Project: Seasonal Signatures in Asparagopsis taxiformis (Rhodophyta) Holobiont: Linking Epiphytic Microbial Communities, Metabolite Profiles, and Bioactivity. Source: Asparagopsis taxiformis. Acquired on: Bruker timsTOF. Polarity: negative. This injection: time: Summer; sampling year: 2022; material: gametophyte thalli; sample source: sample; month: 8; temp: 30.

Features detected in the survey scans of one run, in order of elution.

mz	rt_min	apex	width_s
160.8431	5.37	1.9e3	31
221.0674	5.39	3.8e3	26
451.1363	5.41	3.2e3	11
480.1750	5.43	1.4e3	5
313.1198	5.45	2.8e3	11
399.0840	5.47	2.9e3	8
461.1191	5.47	2.8e3	11
375.1568	5.50	2.8e3	17
642.5092	5.50	2.0e3	5
312.8234	5.52	1.4e3	28
491.1673	5.54	2.2e3	7
511.1568	5.54	1.9e3	11
443.0662	5.56	3.3e3	9
309.1718	5.56	2.7e3	12
441.0674	5.56	2.4e3	9
452.6629	5.57	2.4e3	6
454.6610	5.57	2.1e3	4
598.6856	5.59	2.6e3	6
507.1631	5.59	2.6e3	16
496.6878	5.59	2.1e3	5
492.7799	5.59	2.0e3	5
490.7816	5.59	1.9e3	6
596.6866	5.59	1.8e3	4
600.6826	5.61	1.9e3	4
504.6796	5.61	1.8e3	5
361.1408	5.61	1.6e3	11
445.1257	5.61	1.5e3	16
164.0717	5.62	2.5e3	7
224.0932	5.64	3.7e3	7
413.0995	5.64	3.4e3	8
437.8311	5.64	2.9e3	4
260.1429	5.66	1.6e3	4
511.8509	5.68	2.7e3	5
419.1462	5.68	2.1e3	21
433.2084	5.68	2.1e3	8
140.9783	5.68	2.0e3	162
144.9650	5.69	1.8e3	86
239.0692	5.73	3.4e3	5
315.1355	5.73	3.0e3	8
448.8289	5.75	4.0e3	11
489.0534	5.75	3.6e3	7
444.8337	5.75	2.8e3	11
479.0088	5.75	2.0e3	5
287.1443	5.76	3.1e3	6
208.9085	5.76	2.2e3	21
465.8246	5.76	2.0e3	4
511.0353	5.76	1.2e3	4
161.1002	5.76	1.2e3	18
520.7746	5.78	3.2e3	6
518.7756	5.78	3.2e3	7
528.6789	5.78	1.8e3	4
468.6585	5.80	2.9e3	6
466.6595	5.80	2.4e3	4
459.1404	5.80	2.2e3	5
509.2608	5.80	2.0e3	4
490.7807	5.80	1.7e3	4
470.6551	5.80	1.6e3	4
379.0084	5.80	1.6e3	7
586.2049	5.80	1.5e3	11
595.0547	5.80	1.2e3	5
431.0478	5.82	2.8e3	6
385.1046	5.82	2.4e3	7
492.7786	5.82	1.4e3	7
698.5927	5.83	3.5e3	12
562.7024	5.83	1.7e3	5
696.5943	5.83	1.6e3	6
700.5907	5.85	3.5e3	10
702.5875	5.85	2.3e3	10
537.1731	5.85	1.9e3	10
387.1199	5.85	1.8e3	5
465.1524	5.85	1.2e3	4
413.0996	5.87	3.6e3	6
463.1721	5.87	2.9e3	9
309.1740	5.87	2.0e3	10
439.1720	5.88	3.0e3	6
537.5971	5.90	4.0e3	6
618.6954	5.90	3.7e3	6
543.5912	5.90	3.6e3	6
445.1255	5.90	2.9e3	9
533.1414	5.90	1.6e3	4
235.1008	5.90	1.6e3	8
576.5967	5.92	2.8e3	5
582.5912	5.92	2.2e3	4
401.0998	5.92	1.6e3	4
473.2761	5.94	3.4e3	10
602.2353	5.94	3.1e3	8
473.8710	5.94	1.9e3	5
411.0390	5.96	2.1e3	8
182.9896	5.96	1.2e3	10
419.1827	5.97	3.7e3	6
182.8251	5.97	3.4e3	95
409.0398	5.97	2.6e3	9
184.8231	6.01	1.9e3	111
437.2399	6.03	4.0e3	7
267.1607	6.03	2.7e3	6
401.1353	6.03	2.4e3	8
586.6691	6.05	3.7e3	6
563.1528	6.05	1.3e3	5
449.1567	6.05	1.2e3	8
239.1292	6.07	3.3e3	8
